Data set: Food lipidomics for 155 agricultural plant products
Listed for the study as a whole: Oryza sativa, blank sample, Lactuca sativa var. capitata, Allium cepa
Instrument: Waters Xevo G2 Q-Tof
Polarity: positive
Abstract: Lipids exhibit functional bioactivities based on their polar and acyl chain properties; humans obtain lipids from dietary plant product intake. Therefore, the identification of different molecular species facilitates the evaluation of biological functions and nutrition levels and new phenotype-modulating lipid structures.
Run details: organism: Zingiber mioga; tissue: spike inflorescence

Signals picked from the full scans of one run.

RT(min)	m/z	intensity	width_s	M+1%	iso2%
7.03	1175.8795	4.2e2	2	-	-
7.03	1154.9108	1.3e3	3	-	-
7.03	1269.9730	9.9e2	3	50	-
7.03	760.5701	7.0e2	8	-	-
7.03	717.5246	6.9e2	11	-	-
7.03	798.6157	6.8e2	2	-	-
7.03	1382.0175	6.8e2	7	-	-
7.03	717.6110	4.1e2	18	-	-
7.03	673.5922	3.7e2	3	-	-
7.04	1113.8689	1.8e3	2	-	-
7.04	685.6555	1.4e3	5	-	-
7.04	1114.8502	1.3e3	3	-	-
7.04	856.6982	1.2e3	3	-	-
7.04	838.6937	9.0e2	5	-	-
7.04	1219.9211	7.7e2	5	47	-
7.04	615.5592	7.0e2	1	-	-
7.04	926.7553	6.1e2	1	-	-
7.04	1079.7999	5.6e2	2	-	-
7.04	1099.8377	5.5e2	3	-	-
7.04	985.8656	5.4e2	3	-	-
7.04	1232.9039	4.7e2	3	-	-
7.04	170.1292	1.3e3	3	-	-
7.04	831.7247	1.2e3	2	-	-
7.04	147.9335	9.3e2	5	-	-
7.04	816.6559	9.1e2	2	43	-
7.04	1217.8895	8.7e2	4	75	-
7.04	300.2313	8.4e2	4	-	-
7.04	190.9575	8.3e2	16	-	-
7.04	673.4848	7.5e2	6	-	-
7.04	1056.8204	6.9e2	3	-	-
7.04	927.7459	6.4e2	10	-	-
7.04	846.7210	5.9e2	4	-	-
7.04	169.1322	5.6e2	3	-	-
7.04	780.5674	4.7e2	3	-	-
7.05	614.5476	1.7e3	3	-	-
7.05	696.6479	1.1e3	3	-	-
7.05	685.6405	9.3e2	3	-	-
7.05	784.5792	6.3e2	17	-	-
7.05	1091.8209	6.1e2	2	-	-
7.05	1096.8777	6.0e2	3	-	-
7.05	1160.9241	5.7e2	2	-	-
7.05	1116.8902	4.2e2	3	-	-
7.05	1172.8673	2.0e3	3	-	-
7.05	1110.8701	1.8e3	4	-	-
7.05	1185.8901	1.2e3	11	-	-
7.05	1159.9058	9.7e2	4	-	-
7.05	1096.8417	8.5e2	3	-	-
7.05	1383.0405	5.7e2	3	-	-
7.05	871.7023	5.5e2	2	-	-
7.05	956.8056	4.7e2	4	-	-
7.05	767.6400	4.6e2	1	-	-
7.05	1074.8272	3.9e2	7	-	-
7.05	1174.8602	3.9e2	5	-	-
7.05	1054.8384	1.4e3	3	-	-
7.05	691.5116	1.3e3	24	-	-
7.05	1110.8105	1.0e3	2	-	-
7.05	914.7731	9.6e2	11	-	-
7.05	1231.9386	8.5e2	5	-	-
7.05	188.9591	8.3e2	16	-	-
7.05	766.6527	8.2e2	5	-	-
7.05	900.7444	5.8e2	2	-	-
7.05	1143.8868	5.8e2	5	-	-
7.05	1109.8915	5.1e2	5	-	-
7.05	183.1520	4.8e2	2	-	-
7.05	687.6372	4.7e2	3	-	-
7.05	233.1905	3.9e2	5	-	-
7.05	1371.0290	3.4e2	2	-	-
7.06	845.6960	1.8e3	6	46	-
7.06	829.6997	1.4e3	8	-	-
7.06	1124.8455	1.3e3	1	-	-
7.06	548.5361	9.2e2	3	-	-
7.06	912.7394	9.1e2	2	-	-
7.06	759.5833	9.0e2	4	-	-
7.06	149.0231	8.7e2	11	-	-
7.06	395.3655	8.5e2	2	-	-
7.06	827.6907	8.3e2	5	-	-
7.06	618.4558	8.1e2	3	-	-
7.06	1245.9824	6.5e2	9	-	-
7.06	171.1495	5.9e2	3	-	-
7.06	930.7635	5.6e2	5	-	-
7.06	1368.9997	5.6e2	3	-	-
7.06	1244.9266	4.3e2	4	-	-
7.06	864.7086	2.1e3	3	46	-
7.06	1186.8838	1.0e3	4	57	31
7.06	1142.9002	7.2e2	10	-	-
7.06	1097.8657	7.1e2	4	-	-
7.06	1079.8336	6.7e2	2	-	-
7.06	998.7069	6.4e2	2	-	-
7.06	784.5907	4.8e2	8	-	-
7.06	1094.8765	4.7e2	5	-	-
7.06	713.4940	4.0e2	5	-	-
7.07	844.6883	1.0e3	9	-	-
7.07	926.7376	8.5e2	4	-	-
7.07	1093.8546	8.0e2	4	-	-
7.07	1268.9501	7.9e2	5	-	-
7.07	1024.8339	7.5e2	8	-	-
7.07	1157.8905	7.2e2	3	-	-
7.07	886.7359	7.1e2	3	-	-
7.07	1127.9179	5.8e2	5	-	-
7.07	576.5161	5.3e2	7	-	-
7.07	1472.0091	5.1e2	6	-	-
7.07	1418.0215	4.3e2	5	-	-
7.08	666.6387	2.5e3	9	44	-
7.08	273.2217	1.9e3	18	-	-
7.08	302.2190	7.0e2	28	-	-
7.08	828.6838	6.6e2	6	-	-
7.08	899.7030	4.5e2	4	-	-
7.08	1052.8696	4.5e2	3	-	-
7.08	1081.8646	3.8e2	3	-	-
7.08	1472.9647	3.8e2	4	-	-
7.09	826.6726	2.0e3	4	60	-
7.09	1335.9836	2.0e3	7	120	-
7.09	149.9311	1.3e3	9	-	-
7.09	1154.8385	1.2e3	5	-	-
7.09	780.6286	1.0e3	5	-	-
7.09	1137.8560	8.9e2	3	-	-
7.09	1111.8258	7.2e2	7	-	-
7.09	1098.8585	7.0e2	6	-	-
7.09	799.6584	5.7e2	7	-	-
7.09	1143.9109	4.9e2	7	-	-
7.09	966.8414	4.5e2	6	-	-
7.09	1170.8720	4.5e2	4	-	-
7.09	582.4263	4.2e2	10	-	-
7.09	1160.8981	4.1e2	4	-	-
7.09	1370.0315	3.7e2	9	-	-
7.09	1200.8952	3.4e2	3	-	-
7.10	912.7565	1.9e3	2	-	-
7.10	283.2054	1.3e3	11	-	-
7.10	1368.0209	1.1e3	13	-	-
7.10	149.0251	1.1e3	8	-	-
7.10	1139.8597	7.4e2	13	-	-
7.10	658.6115	6.6e2	5	-	-
7.10	1342.0144	6.5e2	10	-	-
7.10	847.7124	5.7e2	4	-	-
7.10	718.6104	5.3e2	3	-	-
7.10	818.6209	5.1e2	5	-	-
7.10	1247.9527	4.0e2	7	-	-
7.12	1068.8601	2.5e3	11	98	-
7.12	840.6808	2.1e3	4	45	-
7.12	1092.8420	1.7e3	4	-	-
7.12	928.7489	1.6e3	10	72	-
7.12	600.4516	1.2e3	6	-	-
7.12	1110.9137	6.4e2	6	-	-
7.12	958.8134	5.6e2	15	-	-
7.12	780.5502	5.4e2	10	-	-
7.13	715.5998	2.5e3	16	-	-
7.13	1130.8633	1.2e3	10	-	-
7.13	780.6422	5.7e2	9	-	-
7.13	1126.8543	5.3e2	8	-	-
7.13	760.5825	4.7e2	9	-	-
7.13	1081.8418	4.2e2	6	-	-
7.13	171.1538	3.7e2	6	-	-
7.15	667.6461	5.8e2	10	-	-
7.15	847.7215	5.7e2	13	-	-
7.15	303.2305	5.0e2	8	-	-
7.15	959.8014	4.8e2	7	-	-
7.16	954.7961	1.1e3	10	-	-
7.16	361.2733	9.3e2	15	-	-
7.16	900.7312	8.2e2	13	-	-
7.16	964.7546	8.0e2	6	-	-
7.16	414.2878	5.2e2	7	-	-
7.16	992.7971	4.5e2	6	-	-
7.16	954.7705	4.0e2	9	-	-
7.16	1140.8590	3.8e2	9	-	-
7.18	895.6806	1.9e3	5	60	-
7.18	960.7604	1.7e3	7	80	-
7.18	1444.0118	1.1e3	5	33	-
7.18	947.7665	9.6e2	3	-	-
7.18	1443.0356	8.0e2	10	-	-
7.18	786.5925	6.1e2	13	-	-
7.18	871.7054	4.8e2	10	-	-
7.18	392.2858	4.6e2	21	-	-
7.20	1080.8597	7.9e2	9	-	-
7.20	930.7839	6.9e2	7	-	-
7.20	985.8027	6.4e2	7	-	-
7.20	1137.8243	5.1e2	13	-	-
7.21	1110.8478	1.1e3	14	-	-
7.21	853.7120	7.3e2	7	-	-
7.21	1368.0000	7.0e2	6	-	-
7.21	1064.8580	6.8e2	7	-	-
7.21	1155.8390	6.3e2	9	-	-
7.21	1246.9477	5.8e2	4	-	-
7.21	427.3775	5.0e2	4	-	-
7.21	114.0912	3.9e2	7	-	-
7.21	1248.0122	3.4e2	4	-	-
7.23	1111.8271	9.8e2	7	-	-
7.23	1169.8780	6.9e2	4	-	-
7.23	603.5522	6.6e2	6	-	-
7.23	1451.9882	5.2e2	10	-	-
7.23	998.7279	5.1e2	13	-	-
7.23	1471.0003	5.0e2	5	-	-
7.23	1132.8185	4.6e2	10	-	-
7.23	717.5141	4.4e2	7	-	-
7.23	783.5609	4.1e2	9	-	-
7.23	901.7462	3.4e2	8	-	-
7.25	758.5694	1.3e3	6	-	-
7.25	147.9316	9.7e2	44	-	-
7.25	1144.8826	8.9e2	9	-	-
7.25	898.7252	8.5e2	8	-	-
7.25	1175.9497	6.5e2	5	-	-
